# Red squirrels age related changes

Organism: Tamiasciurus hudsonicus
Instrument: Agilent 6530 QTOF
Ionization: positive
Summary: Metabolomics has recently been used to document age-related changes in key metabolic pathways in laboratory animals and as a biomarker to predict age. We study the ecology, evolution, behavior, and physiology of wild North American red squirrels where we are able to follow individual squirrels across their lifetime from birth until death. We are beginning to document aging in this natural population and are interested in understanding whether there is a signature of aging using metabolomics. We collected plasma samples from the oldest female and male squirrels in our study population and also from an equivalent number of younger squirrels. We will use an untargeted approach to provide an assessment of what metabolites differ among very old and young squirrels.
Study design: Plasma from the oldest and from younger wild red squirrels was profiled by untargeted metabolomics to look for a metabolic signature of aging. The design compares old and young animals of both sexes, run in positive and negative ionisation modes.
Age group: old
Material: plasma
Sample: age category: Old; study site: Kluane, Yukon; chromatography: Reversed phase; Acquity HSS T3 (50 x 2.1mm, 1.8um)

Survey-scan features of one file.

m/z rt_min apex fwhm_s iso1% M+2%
881.549 22.67 3.0e3 3 - -
554.332 22.68 5.1e3 6 - -
551.831 22.68 3.5e3 5 - -
811.008 22.68 2.9e3 3 59 -
814.513 22.69 9.0e3 5 - -
814.011 22.71 1.1e4 5 76 28
312.161 22.71 5.3e3 9 - -
626.298 22.71 3.0e3 3 - -
504.310 22.72 1.8e4 5 - -
290.649 22.72 1.6e4 5 - -
143.959 22.72 1.4e4 3 - -
808.033 22.72 1.2e4 5 49 -
311.163 22.72 9.9e3 3 - -
291.648 22.72 6.6e3 5 34 -
784.003 22.72 5.1e3 3 91 -
522.821 22.72 5.1e3 4 - -
289.649 22.72 4.7e3 5 42 -
813.011 22.72 4.0e3 4 87 -
282.665 22.72 3.8e3 4 - -
550.829 22.72 3.3e3 4 - -
810.518 22.72 3.0e3 5 - -
125.986 22.73 1.5e4 3 - -
329.248 22.73 1.2e4 3 - -
433.783 22.73 1.2e4 2 - -
619.295 22.73 9.7e3 4 45 -
809.560 22.73 4.9e3 4 - -
445.784 22.73 4.3e3 2 - -
459.809 22.74 1.6e4 3 56 -
361.168 22.74 9.2e3 2 - -
343.193 22.74 6.5e3 4 - -
217.195 22.74 4.1e3 2 - -
198.127 22.74 2.9e3 2 - -
335.255 22.75 1.7e4 4 23 -
677.439 22.75 1.2e4 3 - -
374.326 22.75 1.2e4 3 - -
712.428 22.75 1.1e4 5 - -
614.344 22.75 9.6e3 2 - -
385.275 22.75 8.4e3 3 - -
604.315 22.75 8.1e3 3 47 47
441.299 22.75 7.2e3 3 - -
644.394 22.75 6.2e3 3 - -
104.107 22.75 5.0e3 4 - -
872.563 22.75 4.5e3 9 - -
501.371 22.75 3.0e3 4 - -
191.179 22.75 3.0e3 3 - -
828.535 22.76 1.7e4 3 52 -
675.480 22.76 1.3e4 2 - -
522.356 22.76 1.2e4 3 36 -
830.549 22.76 1.2e4 6 53 -
693.460 22.76 1.1e4 3 - -
629.441 22.76 1.0e4 4 - -
520.343 22.76 1.0e4 6 37 -
690.445 22.76 8.9e3 6 - -
710.442 22.76 8.9e3 4 48 -
842.550 22.76 8.6e3 4 55 -
556.374 22.76 8.3e3 3 - -
806.552 22.76 8.1e3 2 49 -
848.573 22.76 8.0e3 5 54 -
734.465 22.76 7.9e3 5 - -
519.341 22.76 7.7e3 6 - -
688.445 22.76 7.3e3 6 - -
746.464 22.76 7.0e3 4 46 59
850.536 22.76 6.8e3 4 52 -
740.448 22.76 6.5e3 4 63 60
695.456 22.76 6.3e3 3 - -
665.430 22.76 6.0e3 4 54 51
497.353 22.76 5.9e3 6 - -
532.353 22.76 5.7e3 3 - -
860.540 22.76 5.5e3 4 58 -
680.449 22.76 5.4e3 6 - -
395.264 22.76 5.4e3 2 - -
705.462 22.76 5.2e3 5 - -
636.428 22.76 5.2e3 4 - -
853.543 22.76 4.9e3 3 - -
656.401 22.76 4.6e3 4 - -
681.487 22.76 4.5e3 2 - -
630.426 22.76 4.4e3 5 - -
774.487 22.76 4.2e3 10 - -
696.442 22.76 4.2e3 4 72 -
882.536 22.76 4.0e3 4 81 -
692.452 22.76 3.9e3 6 - -
884.547 22.76 3.8e3 8 - -
706.460 22.76 3.8e3 5 73 -
800.503 22.76 3.7e3 4 - -
556.854 22.76 3.7e3 3 - -
736.462 22.76 3.7e3 3 - -
534.391 22.76 3.6e3 2 - -
570.356 22.76 3.6e3 4 - -
864.539 22.76 3.1e3 6 63 -
818.538 22.76 3.1e3 3 - -
454.335 22.76 3.1e3 5 - -
890.548 22.76 3.0e3 3 63 -
558.365 22.76 3.0e3 3 - -
657.414 22.76 2.9e3 6 - -
776.479 22.76 2.8e3 6 - -
662.428 22.76 2.8e3 3 - -
856.567 22.76 1.9e4 4 55 31
650.439 22.76 1.7e4 3 43 18
455.319 22.76 1.6e4 3 37 -
704.450 22.76 1.5e4 3 - -
698.438 22.76 1.5e4 3 47 -
542.325 22.76 1.4e4 4 - -
648.426 22.76 1.3e4 4 48 -
362.191 22.76 1.3e4 5 38 -
376.172 22.76 1.1e4 4 36 -
263.237 22.76 9.9e3 4 - -
868.557 22.76 9.3e3 4 - -
730.454 22.76 8.7e3 4 52 -
658.410 22.76 8.3e3 3 - -
716.448 22.76 7.6e3 7 53 -
678.458 22.76 7.3e3 5 - -
545.360 22.76 7.3e3 3 - -
772.475 22.76 7.0e3 4 51 -
309.240 22.76 6.9e3 4 - -
726.437 22.76 6.9e3 3 64 78
443.314 22.76 6.4e3 5 - -
463.340 22.76 5.6e3 4 - -
866.531 22.76 5.1e3 4 59 -
729.434 22.76 4.9e3 3 - -
835.578 22.76 4.8e3 2 - -
610.407 22.76 4.8e3 4 - -
738.443 22.76 4.8e3 5 - -
870.553 22.76 4.4e3 8 63 -
271.242 22.76 4.4e3 3 - -
566.329 22.76 4.2e3 4 - -
510.358 22.76 4.2e3 4 - -
659.426 22.76 4.1e3 5 - -
892.556 22.76 3.5e3 4 - -
804.520 22.76 3.4e3 4 - -
762.483 22.76 3.4e3 7 63 64
750.465 22.76 3.2e3 3 - -
331.168 22.76 2.9e3 4 - -
708.428 22.77 1.9e4 4 43 -
686.419 22.77 1.7e4 5 42 -
622.394 22.77 1.5e4 2 - -
702.440 22.77 1.2e4 4 - -
631.452 22.77 9.6e3 10 - -
369.349 22.77 8.4e3 3 33 -
770.463 22.77 7.5e3 4 51 -
330.165 22.77 6.6e3 5 - -
702.539 22.77 5.8e3 3 - -
758.472 22.77 5.4e3 4 - -
434.789 22.77 5.2e3 4 - -
632.441 22.77 4.9e3 3 - -
611.422 22.77 4.5e3 4 - -
660.422 22.77 4.5e3 5 - -
507.362 22.77 4.5e3 5 - -
294.670 22.77 3.9e3 3 - -
673.566 22.77 3.8e3 4 - -
822.510 22.77 3.6e3 5 74 76
575.487 22.77 3.5e3 4 - -
449.326 22.77 3.5e3 4 - -
760.472 22.77 3.3e3 6 - -
879.554 22.77 3.3e3 5 - -
894.547 22.77 3.2e3 6 - -
788.506 22.77 3.2e3 4 - -
840.548 22.77 3.0e3 8 62 -
411.253 22.78 1.6e4 3 30 -
325.213 22.78 1.3e4 6 - -
335.167 22.78 1.2e4 5 24 -
341.164 22.78 5.6e3 5 - -
757.476 22.78 5.3e3 4 - -
365.199 22.78 3.8e3 7 - -
621.418 22.78 3.3e3 4 - -
778.472 22.78 3.1e3 5 73 -
477.355 22.79 1.3e4 5 38 -
389.271 22.79 1.1e4 4 29 -
325.265 22.79 9.6e3 4 - -
160.101 22.79 7.6e3 4 - -
821.471 22.79 6.3e3 2 - -
485.355 22.79 4.5e3 3 - -
360.221 22.79 4.2e3 5 - -
180.614 22.79 3.9e3 3 - -
479.343 22.79 3.7e3 4 - -
793.554 22.79 3.3e3 4 - -
334.172 22.79 3.3e3 4 - -
321.233 22.79 3.0e3 5 - -
323.258 22.80 7.9e3 3 - -
428.790 22.80 5.7e3 3 - -
366.191 22.80 5.6e3 7 35 -
429.301 22.80 5.5e3 5 - -
288.233 22.80 4.1e3 3 - -
545.402 22.81 1.5e4 3 - -
413.324 22.81 1.3e4 3 27 -
677.474 22.81 9.2e3 3 - -
721.506 22.81 7.1e3 3 - -
765.530 22.81 5.2e3 2 - -
634.455 22.81 5.2e3 5 - -
786.495 22.81 4.5e3 4 - -
809.560 22.81 4.1e3 4 - -
853.563 22.81 4.0e3 2 - -
584.472 22.81 3.1e3 3 - -
766.519 22.81 2.8e3 3 - -
501.376 22.81 1.5e4 3 - -
475.339 22.81 1.3e4 4 31 -
589.429 22.81 1.3e4 3 39 17
633.460 22.81 1.3e4 4 - -
718.462 22.81 1.1e4 4 - -
817.673 22.81 1.0e4 2 - -
519.440 22.81 3.3e3 2 - -
